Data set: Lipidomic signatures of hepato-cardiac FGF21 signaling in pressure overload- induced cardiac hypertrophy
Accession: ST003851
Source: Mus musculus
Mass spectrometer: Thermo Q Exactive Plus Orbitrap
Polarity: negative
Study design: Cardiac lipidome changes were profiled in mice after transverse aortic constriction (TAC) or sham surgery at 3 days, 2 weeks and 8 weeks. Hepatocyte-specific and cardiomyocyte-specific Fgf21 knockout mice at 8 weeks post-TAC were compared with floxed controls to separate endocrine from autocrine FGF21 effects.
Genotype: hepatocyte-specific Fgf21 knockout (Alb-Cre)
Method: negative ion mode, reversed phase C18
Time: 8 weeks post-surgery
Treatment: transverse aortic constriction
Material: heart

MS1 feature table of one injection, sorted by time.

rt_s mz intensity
1092 575.0531 6.5e4
1092 451.0026 5.8e4
1093 385.0313 5.9e4
1094 410.1624 2.3e5
1094 180.9883 1.1e5
1094 643.0410 6.4e4
1094 417.0173 5.8e4
1094 180.9907 5.7e4
1095 332.9984 6.8e4
1095 493.0497 6.4e4
1095 483.0457 6.1e4
1096 199.8502 7.9e4
1096 245.0042 6.0e4
1097 271.0213 5.8e4
1098 193.8147 6.1e4
1098 595.0227 5.8e4
1099 424.1783 1.1e5
1100 199.8501 7.8e4
1101 655.0608 5.9e4
1103 581.0442 6.6e4
1103 445.0118 6.0e4
1103 230.9876 5.9e4
1103 224.9951 9.0e4
1103 839.6197 8.0e4
1103 411.0101 6.2e4
1105 199.8499 9.1e4
1105 212.9973 6.7e4
1105 280.1671 6.1e4
1105 547.0584 6.0e4
1105 317.0066 6.8e4
1105 575.0529 6.5e4
1106 315.0077 7.1e4
1106 183.0086 6.0e4
1106 623.0344 5.9e4
1106 164.9957 5.8e4
1106 254.0058 7.1e4
1106 421.0120 6.6e4
1106 253.0102 6.0e4
1106 331.0228 5.9e4
1106 401.0427 5.8e4
1106 205.0086 5.7e4
1107 231.0047 7.8e4
1107 591.0477 7.4e4
1107 641.0451 7.0e4
1107 389.0060 6.7e4
1107 517.0311 6.5e4
1108 219.0044 8.3e4
1108 255.0261 6.2e4
1109 204.9886 1.1e5
1109 199.8502 8.0e4
1109 187.9409 6.5e4
1109 176.8865 5.8e4
1110 371.0151 9.2e4
1110 230.9881 5.8e4
1111 382.1313 1.1e5
1111 395.0154 5.8e4
1112 230.9875 6.6e4
1112 396.1466 2.0e5
1112 291.0075 1.1e5
1112 635.0542 7.2e4
1114 615.0464 5.9e4
1114 613.0505 6.7e4
1114 515.0518 6.6e4
1115 326.1842 1.5e5
1116 341.2070 6.4e4
1117 425.1103 8.7e4
1117 760.5856 5.9e4
1118 389.0059 7.8e4
1118 230.9879 7.0e4
1119 1025.7976 7.5e4
1120 158.8918 1.6e5
1120 212.9972 6.4e4
1120 587.0354 5.9e4
1120 296.9972 5.8e4
1120 1011.7820 6.7e4
1120 509.0241 6.0e4
1121 411.0945 6.9e4
1122 321.2110 5.9e4
1122 673.3586 7.7e4
1122 274.9960 6.4e4
1122 647.0531 5.8e4
1123 747.6091 1.6e5
1123 323.1692 7.6e4
1123 563.0161 6.8e4
1123 645.3275 6.3e4
1123 541.0310 6.0e4
1124 162.9976 9.1e4
1124 1044.8577 8.8e4
1124 303.0075 6.1e4
1124 310.1780 5.9e4
1125 333.0185 9.4e4
1125 449.0238 6.0e4
1126 207.0114 2.5e5
1126 212.9973 8.1e4
1126 337.2063 1.6e5
1126 335.0140 6.9e4
1126 230.9877 6.2e4
1126 629.0252 5.9e4
1127 425.2586 8.5e4
1127 718.5751 7.0e4
